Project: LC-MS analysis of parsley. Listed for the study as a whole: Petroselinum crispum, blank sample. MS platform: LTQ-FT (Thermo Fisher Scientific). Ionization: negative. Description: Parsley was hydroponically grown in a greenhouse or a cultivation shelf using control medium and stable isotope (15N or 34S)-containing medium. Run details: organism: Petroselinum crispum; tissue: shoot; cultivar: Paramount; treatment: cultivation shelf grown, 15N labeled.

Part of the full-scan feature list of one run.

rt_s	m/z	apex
3073	865.3714	6.3e4
3073	443.1559	5.5e4
3073	719.2916	5.4e4
3073	397.1503	3.3e4
3073	1091.2899	2.4e4
3073	773.3808	2.3e4
3075	423.2234	9.6e4
3075	993.2890	3.9e4
3075	413.1452	2.9e4
3075	1073.3730	2.7e4
3076	565.3229	5.1e4
3076	849.2462	3.4e4
3078	689.3021	4.4e4
3078	889.3710	3.2e4
3078	947.3195	2.5e4
3081	809.3180	8.9e4
3081	767.3708	4.7e4
3081	763.2454	3.5e4
3081	811.2090	2.8e4
3083	539.2345	6.7e4
3083	605.3179	5.1e4
3083	615.2658	2.4e4
3083	929.4596	2.3e4
3084	995.3408	5.2e4
3086	527.2219	2.2e4
3088	609.1461	4.4e4
3095	1097.3733	7.3e4
3095	941.4599	6.1e4
3095	510.2191	5.9e4
3095	577.2867	2.7e4
3097	979.3106	4.8e4
3097	635.2553	3.8e4
3097	483.2004	3.2e4
3097	581.2452	2.8e4
3097	933.3038	2.1e4
3099	1101.2739	4.0e4
3099	552.7576	3.7e4
3099	614.1708	3.3e4
3101	1197.4256	5.6e4
3101	941.3303	3.1e4
3101	1105.4968	2.8e4
3101	675.2511	2.1e4
3103	962.2541	7.1e4
3103	967.4286	6.4e4
3103	1071.4313	6.2e4
3103	614.1813	5.4e4
3103	881.3658	5.3e4
3103	561.1999	4.9e4
3103	560.3264	4.9e4
3103	748.6504	4.8e4
3103	690.9430	4.3e4
3103	1354.0157	3.2e4
3103	1343.9063	2.8e4
3103	789.6461	2.7e4
3103	847.4544	2.6e4
3103	520.7166	2.5e4
3103	1348.9409	2.5e4
3103	450.5069	2.3e4
3103	511.2399	2.3e4
3103	562.5153	2.2e4
3103	751.7776	2.2e4
3105	557.2451	1.1e5
3105	487.2165	9.0e4
3105	865.3711	8.6e4
3105	843.1053	8.4e4
3105	562.9552	7.5e4
3105	964.8359	7.5e4
3105	612.6510	6.4e4
3105	519.2145	6.4e4
3105	562.0762	6.2e4
3105	959.6909	5.7e4
3105	677.0255	5.0e4
3105	690.9541	4.5e4
3105	675.7547	4.3e4
3105	610.5728	4.1e4
3105	837.3765	3.9e4
3105	1103.3837	3.9e4
3105	563.8368	3.9e4
3105	518.8404	3.8e4
3105	673.2273	3.8e4
3105	552.7660	3.8e4
3105	847.0734	3.8e4
3105	543.1717	3.6e4
3105	613.6955	3.6e4
3105	900.3665	3.5e4
3105	717.2031	3.4e4
3105	846.0781	3.4e4
3105	966.1312	3.3e4
3105	839.1746	3.2e4
3105	647.1618	3.1e4
3105	674.4884	3.0e4
3105	671.9705	2.9e4
3105	1381.8741	2.8e4
3105	507.2083	2.8e4
3105	789.6596	2.7e4
3105	482.1036	2.7e4
3105	553.1904	2.6e4
3105	527.2347	2.5e4
3105	345.4826	2.5e4
3105	561.6376	2.5e4
3105	751.2111	2.3e4
3105	502.5162	2.2e4
3105	560.7627	2.2e4
3105	517.3493	2.1e4
3108	291.1813	7.2e4
3108	691.1514	7.0e4
3108	614.7435	6.8e4
3108	517.7211	6.6e4
3108	516.9776	5.8e4
3108	747.0965	5.2e4
3108	1124.1286	5.2e4
3108	1120.6290	5.2e4
3108	1127.6500	4.7e4
3108	481.1372	4.4e4
3108	883.4311	4.4e4
3108	1122.3765	4.3e4
3108	518.4668	3.7e4
3108	1125.8866	3.6e4
3108	479.8543	3.1e4
3108	615.7950	2.9e4
3108	483.0740	2.8e4
3108	423.2140	2.7e4
3108	480.4948	2.7e4
3108	559.4557	2.6e4
3108	1029.3821	2.5e4
3108	516.2360	2.5e4
3108	519.5893	2.5e4
3108	845.0849	2.3e4
3108	518.0936	2.3e4
3108	1105.5129	2.3e4
3108	1153.2709	2.2e4
3109	705.2033	7.6e4
3109	1137.5746	2.8e4
3111	614.1613	2.7e4
3111	690.9317	2.3e4
3113	907.2883	3.0e4
3115	1043.2322	8.2e4
3115	821.2814	3.1e4
3115	933.4700	2.7e4
3117	851.3560	5.2e4
3117	1143.4524	4.3e4
3117	1159.4684	3.9e4
3118	961.2412	8.9e4
3118	1027.4616	5.9e4
3118	789.2824	4.5e4
3118	509.2394	2.4e4
3120	697.2709	7.6e4
3120	383.1346	5.1e4
3120	845.3817	4.9e4
3120	1097.3732	3.7e4
3120	1299.4599	2.5e4
3122	1167.4520	2.6e4
3122	510.2191	2.5e4
3124	953.2574	2.5e4
3126	875.3554	4.8e4
3126	991.2525	3.8e4
3128	1141.4008	2.9e4
3128	883.2300	2.5e4
3130	383.1346	1.1e5
3130	649.1770	9.0e4
3130	767.3707	4.0e4
3130	1207.2807	3.4e4
3130	611.2557	3.1e4
3130	573.1250	2.1e4
3132	573.2554	2.8e4
3136	591.3384	9.7e4
3136	603.1356	4.4e4
3136	699.2500	4.3e4
3138	709.1615	2.5e4
3140	625.2709	4.2e4
3140	687.2865	3.6e4
3140	649.3070	2.1e4
3140	553.2139	2.1e4
3143	781.1982	6.3e4
3143	671.2766	4.5e4
3143	529.2373	3.7e4
3145	481.2291	7.3e4
3145	581.2185	5.1e4
3147	821.2809	4.9e4
3150	577.2868	3.3e4
3152	639.1353	5.9e4
3152	567.2295	3.6e4
3152	471.1297	3.4e4
3154	919.2882	3.2e4
3154	695.1823	2.4e4
3156	779.2036	9.2e4
3156	685.3801	2.9e4
3158	751.1879	6.2e4
3158	907.3611	2.9e4
3158	721.1617	2.4e4
3161	469.2290	1.1e5
3168	781.2193	7.2e4
3168	635.1617	3.5e4
3168	681.1666	2.9e4
3170	447.2236	7.1e4
3170	749.2296	6.9e4
3170	625.2348	4.2e4
3170	551.3438	2.1e4
3174	781.1982	3.9e4
3174	718.1744	3.3e4
3174	487.1246	2.5e4
3174	651.3227	2.3e4
3176	613.2499	5.8e4
3181	863.3342	9.5e4
3181	775.3029	6.7e4
3181	605.3180	4.8e4
3183	719.2188	3.6e4
3185	751.1877	3.0e4
3185	855.1993	2.6e4
3188	849.2464	5.9e4
3192	631.2240	7.6e4
3192	993.3619	4.9e4
3192	535.2396	2.8e4
3192	969.2319	2.4e4
3194	541.2502	7.7e4
3194	591.3384	2.4e4
3194	579.2295	2.1e4
3196	649.2439	7.3e4
3196	567.2294	4.0e4
3196	771.3804	2.5e4
3198	589.1562	5.2e4
3198	495.2446	3.1e4
3198	509.1666	3.0e4
3200	507.1508	2.2e4
3202	589.3227	6.8e4
3202	825.1879	5.1e4
3204	539.1949	3.1e4
3206	631.1665	7.7e4
3208	471.1296	6.0e4
3208	685.3800	4.5e4
3210	613.2500	6.1e4
3210	481.2292	4.3e4
3210	623.1977	2.3e4
3212	529.1351	4.8e4
3214	991.3460	2.8e4
3214	719.2187	2.2e4
3219	637.2711	2.4e4
3223	803.2041	9.5e4
3223	857.3213	2.1e4
3225	631.2240	3.2e4
3227	877.2766	8.8e4
3227	795.1781	5.7e4
3230	437.2391	4.9e4
3234	579.2296	4.6e4
3234	621.2495	4.6e4
3234	599.2709	2.1e4
3236	733.2347	4.7e4
3236	919.3036	2.5e4
3238	829.3487	2.9e4
3238	688.1829	2.8e4
3241	663.2599	6.2e4
3241	495.2447	3.8e4
3243	679.1876	4.6e4
3243	633.1824	3.7e4
3243	625.2136	3.0e4
3243	771.3810	3.0e4
3245	951.3275	3.4e4
3245	997.3356	2.1e4
3247	651.3227	9.5e4
3247	993.3614	6.9e4
3250	697.2710	2.4e4
3252	1033.3195	2.0e4
3254	509.2239	6.8e4
3254	577.2867	6.0e4
3254	517.1927	4.4e4
3254	471.1872	2.4e4
3256	481.2292	4.3e4
3259	551.3438	5.7e4
3263	773.2870	2.2e4
3267	1095.2787	3.0e4
3269	669.1457	2.6e4
3272	1021.3197	9.7e4
3272	551.2136	2.5e4
3274	1025.2933	5.9e4
3274	575.2711	5.4e4
3274	683.1613	2.8e4
3276	807.2374	2.7e4
3278	373.1187	2.4e4
3280	662.2627	4.9e4
3284	677.2387	4.2e4
3284	909.3770	3.2e4
3287	597.2552	6.0e4
3287	1081.4148	4.4e4
3287	500.2349	3.5e4
3293	621.2494	5.3e4
3295	572.2561	3.0e4
3297	509.2604	1.0e5
3301	806.2236	3.6e4
3301	1125.4418	3.1e4
3301	1053.4215	2.5e4
3305	699.2506	6.6e4
3305	1003.2533	5.2e4
3305	659.2559	3.4e4
3305	957.3054	2.9e4
3305	731.1828	2.8e4
3305	557.1134	2.5e4
3305	919.3043	2.1e4
3310	1089.4222	6.8e4
3310	853.2741	5.2e4
3310	691.1517	4.4e4
3310	837.2029	2.3e4
3310	614.1881	2.3e4
3310	690.9597	2.2e4
3312	653.1515	4.0e4
3312	469.1506	3.3e4
3312	657.0553	2.5e4
3312	349.0928	2.1e4
3314	836.7012	6.1e4
3314	1231.3541	2.9e4
3314	557.1434	2.9e4
3314	483.0737	2.3e4
3314	1125.8864	2.2e4
3316	1303.3764	3.4e4
3316	614.1774	2.3e4
3316	690.9469	2.3e4
3316	951.2214	2.2e4
3316	552.7591	2.1e4
3318	1207.2809	3.9e4
3318	1115.2237	2.8e4
3318	1169.1877	2.7e4
3321	559.1454	9.2e4
3321	836.2001	5.4e4
3321	829.2206	3.8e4
3321	953.2745	2.7e4
3321	111.4277	2.3e4
3321	1149.4766	2.2e4
3323	1007.3790	4.6e4
3323	495.2450	4.2e4
3323	1221.4013	2.9e4
3323	1115.7725	2.9e4
3327	437.2393	9.3e4
3327	909.3780	3.6e4
3329	943.2678	5.0e4
3329	575.2712	2.3e4
3331	1139.3275	3.7e4
3331	957.3049	2.4e4
3333	837.2466	2.4e4
3333	815.2771	2.2e4
3335	1067.3996	2.5e4
3337	663.2600	8.6e4
3339	509.2603	4.8e4
3339	591.3387	3.9e4
3341	819.2351	9.2e4
3341	919.3034	3.5e4
3341	677.2393	2.5e4
3341	909.4350	2.1e4
3343	1201.3642	5.3e4
3345	632.2528	3.0e4
3348	401.1818	8.3e4
3348	799.3402	5.3e4
3348	355.1764	4.1e4
3348	829.2209	2.7e4
3348	399.1661	2.6e4
3350	123.0363	3.5e4
3350	1103.2706	3.1e4
3350	1279.4392	2.4e4
3352	653.1276	2.8e4
3352	1167.4167	2.2e4
3354	1285.2693	6.9e4
3354	1265.3192	6.3e4
3354	1269.3063	3.4e4
3354	1284.2635	2.6e4
3354	615.1053	2.1e4
3354	1255.3049	2.1e4
3357	615.1280	3.6e4
3357	615.1185	2.8e4
3357	618.6967	2.3e4
3357	615.1092	2.3e4
3357	615.3440	2.2e4
3359	1207.5200	3.0e4
3359	1253.3291	2.8e4
3359	991.3481	2.4e4
3359	427.1396	2.2e4
3361	123.0365	8.3e4
3361	615.1975	6.5e4
3361	1231.8548	5.4e4
3361	615.1361	4.7e4
3361	923.7656	4.6e4
3361	615.2021	4.2e4
3361	571.1826	3.5e4
3361	615.2351	2.2e4
3361	615.1134	2.2e4
3363	615.1446	1.1e5
3363	483.7217	4.8e4
3363	615.2112	4.2e4
3363	470.1539	3.7e4
3363	615.2204	3.1e4
3365	1053.4222	9.8e4
3365	614.1806	6.9e4
3365	690.9509	6.3e4
3365	1263.3808	3.2e4
3365	617.9894	3.1e4
3365	615.2295	2.3e4
3365	615.1004	2.1e4
3369	615.1509	7.1e4
3369	1108.4619	3.8e4
3369	719.1843	2.7e4
3371	865.2211	6.9e4
3371	1277.3235	4.6e4
3371	1173.8135	4.4e4
